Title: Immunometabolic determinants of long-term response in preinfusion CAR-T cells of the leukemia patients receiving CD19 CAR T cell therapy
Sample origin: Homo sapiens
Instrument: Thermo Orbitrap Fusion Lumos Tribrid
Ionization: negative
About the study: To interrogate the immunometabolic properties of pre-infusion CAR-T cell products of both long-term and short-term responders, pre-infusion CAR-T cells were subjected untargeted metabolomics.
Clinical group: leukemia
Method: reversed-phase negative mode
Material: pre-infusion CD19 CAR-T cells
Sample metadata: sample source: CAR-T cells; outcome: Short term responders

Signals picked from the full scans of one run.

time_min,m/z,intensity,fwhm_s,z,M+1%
12.08,599.3210,5.7e4,6,1,31
12.09,112.9994,1.6e5,14,-,-
12.09,187.9422,1.6e5,11,-,-
12.09,687.5450,9.0e4,6,1,48
12.09,831.5965,8.8e4,6,1,56
12.09,883.5352,8.8e4,6,1,50
12.09,170.8335,5.3e4,7,-,-
12.10,256.9554,1.1e5,8,-,-
12.11,206.9721,2.3e5,12,-,-
12.11,132.8680,1.0e5,5,-,-
12.11,178.2917,1.0e5,4,-,-
12.11,118.9271,5.6e4,7,-,-
12.14,128.0355,1.3e5,16,-,-
12.16,202.0548,1.1e5,3,-,-
12.16,178.9781,8.8e4,17,-,-
12.16,134.8655,7.6e4,12,-,-
12.17,201.6863,8.9e4,7,-,-
12.18,202.0451,9.0e4,3,-,-
12.18,202.1089,6.3e4,6,-,-
12.20,121.0446,9.6e4,26,-,-
12.21,202.0398,5.4e4,9,-,-
12.27,146.9662,3.5e5,14,-,-
12.27,106.0412,1.0e5,6,-,-
12.27,219.8457,8.4e4,19,-,-
12.28,221.8425,5.7e4,19,-,-
12.29,233.1548,6.3e4,43,-,-
12.30,109.0409,9.9e4,6,-,-
12.30,111.0201,9.5e4,14,-,-
12.31,122.0361,5.7e4,4,-,-
12.33,126.9052,1.3e5,9,-,-
12.34,111.0201,1.2e5,2,-,-
12.34,125.0358,9.1e4,5,1,9
12.34,243.8996,7.7e4,5,-,-
12.35,106.0412,1.8e5,8,1,6
12.35,136.0519,7.1e4,10,-,-
12.35,148.0520,6.3e4,9,1,13
12.35,214.8800,5.8e4,5,-,-
12.35,116.0256,5.0e4,25,-,-
12.36,109.0409,1.3e5,8,1,8
12.36,122.0362,9.4e4,6,-,-
12.36,134.0364,8.1e4,10,-,-
12.36,129.0196,7.7e4,48,-,-
12.36,116.0355,6.3e4,34,-,-
12.37,125.0359,1.0e5,6,1,8
12.38,257.8195,1.7e5,11,-,-
12.38,255.8225,1.7e5,10,-,-
12.38,111.0202,1.3e5,6,-,-
12.38,259.8163,5.5e4,11,-,-
12.39,202.0899,2.3e5,3,-,-
12.39,209.8338,1.9e5,5,-,-
12.39,193.8163,1.6e5,5,-,-
12.39,125.8735,1.3e5,7,-,-
12.39,157.8635,1.3e5,5,-,-
12.39,179.8413,1.2e5,5,-,-
12.39,181.8381,1.1e5,5,-,-
12.39,164.8365,1.0e5,4,-,-
12.39,201.8038,9.7e4,3,-,-
12.39,137.0359,9.1e4,15,-,-
12.39,127.8705,8.6e4,7,-,-
12.39,141.0309,7.8e4,10,-,-
12.39,161.8503,7.1e4,5,-,-
12.39,159.8605,6.9e4,5,-,-
12.39,163.8473,5.6e4,6,-,-
12.39,177.8453,5.3e4,5,-,-
12.40,201.8078,6.2e4,4,-,-
12.41,135.0508,6.6e4,23,-,-
12.42,128.0356,1.1e5,4,-,-
12.42,187.8615,1.0e5,13,-,-
12.42,189.8585,6.7e4,12,-,-
12.43,222.8303,1.0e5,4,-,-
12.43,224.8272,9.7e4,4,-,-
12.44,214.8802,1.1e5,4,-,-
12.45,126.9053,2.5e5,15,-,-
12.45,243.8997,1.8e5,4,-,-
12.45,241.8993,8.8e4,4,-,-
12.45,245.8951,7.0e4,4,-,-
12.45,208.9840,5.2e4,15,-,-
12.46,273.8276,1.0e5,9,-,-
12.48,275.8245,9.5e4,9,-,-
12.51,202.0994,6.3e4,5,-,-
12.52,231.9318,1.5e5,8,1,8
12.52,180.9737,1.0e5,8,-,-
12.52,206.9721,8.8e4,3,-,-
12.52,180.0340,8.7e4,6,-,-
12.52,219.8457,8.4e4,3,-,-
12.52,202.0552,7.8e4,5,-,-
12.52,197.9643,7.7e4,2,-,-
12.52,252.9164,7.6e4,3,-,-
12.52,826.5609,7.2e4,2,1,54
12.52,209.9268,5.3e4,2,-,-
12.53,128.0355,9.9e4,6,-,-
12.54,111.0202,1.0e5,7,-,-
12.54,121.0446,8.3e4,10,-,-
12.57,135.0507,8.1e4,6,-,-
12.58,202.0580,1.4e5,5,-,-
12.59,125.8734,1.4e5,8,-,-
12.59,352.8540,7.9e4,6,-,-
12.59,201.6821,6.5e4,2,-,-
12.59,236.9293,5.3e4,5,-,-
12.59,420.8415,5.3e4,5,-,-
12.60,158.9789,6.9e4,9,-,-
12.61,126.9052,2.3e5,13,-,-
12.61,122.0250,8.8e4,34,-,-
12.62,202.0900,3.0e5,6,-,-
12.62,201.6846,6.9e4,5,-,-
12.66,209.8335,1.1e5,103,-,-
12.76,111.0202,1.0e5,6,-,-
12.77,122.0249,9.4e4,7,-,-
12.79,202.0900,2.4e5,25,-,-
12.80,135.0507,9.1e4,21,-,-
12.81,202.0612,1.6e5,19,-,-
12.81,125.8734,1.3e5,12,-,-
12.81,202.0995,7.2e4,12,-,-
12.83,111.0201,1.2e5,4,1,6
12.86,209.9267,6.4e4,86,-,-
12.86,201.6854,5.8e4,9,-,-
12.86,229.8744,5.7e4,130,-,-
12.87,180.9736,1.0e5,131,-,-
12.87,111.0201,1.2e5,3,-,-
12.87,122.0249,1.0e5,12,-,-
12.87,178.9780,9.8e4,88,-,-
12.88,239.9031,1.1e5,129,-,-
12.90,197.9034,7.9e4,129,-,-
12.90,252.9163,5.2e4,130,-,-
12.91,125.8733,1.5e5,9,-,-
12.91,128.0355,1.1e5,22,-,-
12.91,206.9720,9.3e4,129,-,-
12.92,158.9788,9.1e4,130,-,-
12.93,126.9052,1.7e5,17,-,-
12.93,111.0201,1.1e5,5,-,-
12.93,127.8704,9.2e4,139,-,-
12.93,129.9759,7.6e4,130,-,-
12.96,202.0575,8.9e4,20,-,-
12.97,227.8944,8.2e4,129,-,-
12.99,111.0201,1.1e5,3,-,-
12.99,202.0549,7.5e4,6,-,-
13.00,202.4749,5.3e4,14,-,-
13.06,202.0523,5.2e4,6,-,-
13.07,111.0201,1.1e5,3,-,-
13.08,233.9309,9.5e4,129,-,-
13.11,111.0201,1.1e5,5,-,-
13.15,122.0249,1.0e5,11,-,-
13.18,129.0195,7.5e4,125,-,-
13.19,126.9052,1.4e5,6,-,-
13.19,111.0201,1.1e5,8,-,-
13.20,225.8974,2.4e5,130,-,-
13.20,217.8656,2.2e5,140,-,-
13.23,215.8685,3.3e5,132,-,-
13.26,122.0249,1.1e5,24,-,-
13.27,420.8413,8.1e4,129,-,-
13.28,201.6856,5.3e4,6,-,-
13.31,135.9021,7.2e4,127,-,-
13.32,352.8539,1.2e5,129,1,11
13.32,135.0507,8.5e4,36,-,-
13.32,285.9087,6.3e4,129,-,-
13.33,111.0201,1.0e5,9,-,-
13.38,236.9291,7.0e4,129,-,-
13.40,126.9051,1.4e5,8,-,-
13.40,157.8633,1.1e5,117,-,-
13.41,202.0578,9.8e4,13,-,-
13.41,159.8603,6.1e4,106,-,-
13.43,202.0551,6.6e4,7,-,-
13.43,161.0458,1.1e5,168,-,-
13.43,117.0195,8.8e4,100,-,-
13.49,131.0352,8.4e4,96,-,-
13.57,121.0446,9.3e4,134,-,-
13.59,117.0194,8.7e4,3,-,-
13.60,126.9051,1.3e5,9,-,-
13.62,111.0201,1.1e5,6,-,-
13.65,122.0249,1.1e5,13,-,-
13.67,202.0579,1.1e5,5,-,-
13.69,111.0201,1.1e5,5,-,-
13.72,145.0508,7.6e4,178,-,-
13.74,117.0194,9.3e4,12,-,-
13.75,112.9993,2.2e5,143,-,-
13.77,151.0710,2.9e5,170,-,-
13.85,131.0351,8.8e4,19,-,-
13.86,122.0249,1.1e5,7,-,-
13.86,111.0201,1.0e5,4,-,-
13.86,117.0194,9.5e4,10,-,-
13.91,202.0550,6.2e4,10,-,-
13.92,122.0248,1.1e5,10,-,-
13.95,111.0201,1.0e5,5,-,-
13.95,131.0351,8.1e4,7,-,-
14.00,202.0900,1.3e5,6,-,-
14.00,111.0201,1.1e5,13,-,-
14.01,135.0507,8.2e4,11,-,-
14.04,202.0993,6.7e4,4,-,-
14.05,117.0194,9.1e4,5,-,-
14.11,122.0248,1.1e5,3,-,-
14.12,126.9051,1.2e5,23,-,-
14.17,116.0354,6.0e4,130,-,-
14.19,202.0900,1.6e5,27,-,-
14.20,202.0580,9.4e4,6,-,-
14.21,117.0194,1.0e5,9,-,-
14.21,132.8680,5.4e4,97,-,-
14.22,111.0201,9.9e4,4,-,-
14.23,375.8436,5.4e4,128,-,-
14.24,117.0194,9.2e4,3,-,-
14.29,307.8561,1.4e5,128,-,-
